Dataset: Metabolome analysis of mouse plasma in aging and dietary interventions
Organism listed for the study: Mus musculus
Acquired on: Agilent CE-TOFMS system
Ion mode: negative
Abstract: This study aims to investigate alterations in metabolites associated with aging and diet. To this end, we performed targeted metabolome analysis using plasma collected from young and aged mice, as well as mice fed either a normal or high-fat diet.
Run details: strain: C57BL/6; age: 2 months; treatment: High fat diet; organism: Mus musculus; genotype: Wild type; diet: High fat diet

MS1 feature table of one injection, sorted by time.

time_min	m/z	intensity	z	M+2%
9.41	120.212	6.0e3	-	-
9.41	61.090	3.3e3	-	-
9.42	58.803	4.3e3	-	-
9.42	58.603	3.6e3	-	-
9.42	58.539	2.7e3	-	-
9.42	134.044	2.7e3	-	-
9.42	118.928	1.8e3	-	-
9.43	121.343	2.0e3	-	-
9.45	60.167	6.7e3	-	-
9.45	120.320	4.9e3	-	-
9.45	152.059	1.9e3	-	-
9.45	61.701	1.4e3	-	-
9.46	60.787	2.8e3	-	-
9.47	92.214	4.3e3	-	-
9.47	118.477	1.8e3	-	-
9.47	118.889	1.6e3	-	-
9.48	92.147	1.0e4	-	-
9.48	61.373	1.9e3	-	-
9.49	61.482	1.8e3	-	-
9.50	118.617	1.8e3	-	-
9.50	118.959	1.7e3	-	-
9.51	60.447	4.4e3	-	-
9.51	120.678	3.0e3	-	-
9.51	106.018	1.7e3	-	-
9.54	60.964	2.4e3	-	-
9.54	61.647	1.6e3	-	-
9.54	121.721	1.6e3	-	-
9.54	682.031	1.5e3	-	-
9.55	60.185	6.4e3	-	-
9.55	121.189	2.5e3	-	-
9.57	61.113	2.7e3	-	-
9.57	61.336	2.1e3	-	-
9.57	118.199	2.0e3	-	-
9.57	61.628	1.7e3	-	-
9.58	59.983	1.5e4	-	-
9.58	119.924	7.1e3	-	-
9.58	61.664	1.6e3	-	-
9.58	61.683	1.5e3	-	-
9.58	121.798	1.4e3	-	-
9.59	120.934	2.5e3	-	-
9.59	124.036	1.9e3	-	-
9.59	118.465	1.8e3	-	-
9.60	106.022	1.6e3	-	-
9.61	120.211	7.0e3	-	-
9.61	682.023	1.5e3	-	-
9.62	60.682	3.2e3	-	-
9.64	61.300	2.1e3	-	-
9.65	118.857	1.6e3	-	-
9.66	60.664	3.3e3	-	-
9.66	60.773	2.9e3	-	-
9.66	121.241	2.2e3	-	-
9.66	150.049	1.6e3	-	-
9.67	59.851	9.0e3	-	-
9.67	77.023	1.7e3	-	-
9.68	58.968	4.4e3	-	-
9.68	120.741	2.9e3	-	-
9.68	60.818	2.8e3	-	-
9.68	121.600	1.6e3	-	-
9.70	119.562	1.5e4	-	-
9.70	60.691	3.3e3	-	-
9.70	92.420	2.4e3	-	-
9.71	60.157	7.1e3	-	-
9.72	58.754	4.4e3	-	-
9.74	144.991	3.3e3	-	-
9.74	120.895	2.5e3	-	-
9.74	61.793	1.6e3	-	-
9.75	59.980	1.5e4	-	-
9.76	123.990	2.0e3	-	-
9.76	121.625	1.6e3	-	-
9.77	60.185	6.9e3	-	-
9.77	294.982	2.2e3	-	-
9.78	61.191	2.4e3	-	-
9.79	194.984	3.2e3	-	-
9.80	59.960	7.1e3	-	-
9.82	92.147	1.0e4	-	-
9.84	121.279	2.2e3	-	-
9.84	118.237	1.9e3	-	-
9.84	118.965	1.6e3	-	-
9.85	61.820	1.4e3	-	-
9.86	119.989	6.0e3	-	-
9.86	121.356	2.0e3	-	-
9.86	92.650	1.4e3	-	-
9.87	60.397	4.4e3	-	-
9.87	60.864	2.7e3	-	-
9.87	118.300	2.0e3	-	-
9.88	118.363	2.0e3	-	-
9.88	155.005	1.8e3	-	-
9.89	60.185	6.5e3	-	-
9.89	120.493	4.1e3	-	-
9.89	58.661	4.0e3	-	-
9.89	124.041	2.0e3	-	-
9.89	118.800	1.5e3	-	-
9.90	60.148	7.6e3	-	-
9.90	61.446	1.9e3	-	-
9.91	103.005	6.0e3	-	-
9.91	60.719	3.3e3	-	-
9.91	118.928	1.6e3	-	-
9.92	137.044	1.7e3	-	-
9.92	61.857	1.4e3	-	-
9.94	137.048	1.7e3	-	-
